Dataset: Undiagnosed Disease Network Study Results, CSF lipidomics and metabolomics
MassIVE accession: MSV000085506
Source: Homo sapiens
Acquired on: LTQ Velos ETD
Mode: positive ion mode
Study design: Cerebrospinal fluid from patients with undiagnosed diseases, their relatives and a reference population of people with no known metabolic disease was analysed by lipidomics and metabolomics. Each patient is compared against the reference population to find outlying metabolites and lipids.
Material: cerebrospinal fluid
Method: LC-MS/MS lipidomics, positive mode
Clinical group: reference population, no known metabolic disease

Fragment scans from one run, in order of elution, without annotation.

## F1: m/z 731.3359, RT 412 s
617.2200 100
673.2838 67
561.1569 46
675.1367 16
387.1462 6
139.0286 4
282.2431 4
367.1047 4
135.0612 4
513.9958 4

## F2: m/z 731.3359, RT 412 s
673.2947 100
731.3302 13
675.2899 4
714.6310 4
713.5892 4

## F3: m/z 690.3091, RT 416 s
673.4283 100
672.5115 82
613.2277 30
505.3130 19
631.4082 19
647.3799 18
506.2166 10
630.3714 9
654.1663 8
601.8957 7

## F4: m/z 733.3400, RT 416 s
133.0860 100
619.2238 67
563.1521 47
177.1130 44
184.0744 40
675.2809 32
391.7401 28
618.2142 25
126.8554 23
474.4497 20

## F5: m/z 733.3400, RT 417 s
715.5665 100
675.3654 81
716.5647 37
673.2852 30
547.4440 29
674.3724 29
714.5591 18
660.6097 16
701.6249 13
697.3425 11

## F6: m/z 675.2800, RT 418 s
563.1559 100
619.2187 68
507.0929 22
389.1468 17
333.0839 14
675.2819 14
562.1611 12
618.2241 9
200.9894 5
506.0995 3

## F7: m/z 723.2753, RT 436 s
667.2504 100
367.0634 24
437.1567 20
423.1224 8
611.1711 5

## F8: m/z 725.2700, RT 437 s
369.0607 100
439.1393 64
312.9979 37
245.0945 18
367.0638 17
368.0671 16
438.1458 11
383.0766 10
189.0317 8
669.2112 8

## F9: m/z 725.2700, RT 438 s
669.2371 100
668.3550 23
369.0528 21
439.1473 20
425.1365 9
613.2636 4
667.4838 4
368.0901 4
367.0676 4
438.1663 3

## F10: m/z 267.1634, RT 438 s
249.1413 100
169.0629 41
211.2189 25
225.1646 23
231.1798 21
209.1301 20
207.1271 16
197.0993 14
221.2320 12
183.2105 11

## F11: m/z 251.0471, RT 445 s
233.1431 100
209.0959 41
123.0332 33
191.0737 23
205.0947 19
193.1510 16
215.1353 12
195.1030 10
177.1673 8
175.1805 8

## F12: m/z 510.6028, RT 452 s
192.0961 100
210.1291 73
163.1172 50
191.0901 41
193.1022 35
164.1233 32
162.1109 9
133.0843 5
134.0906 4
209.1228 3
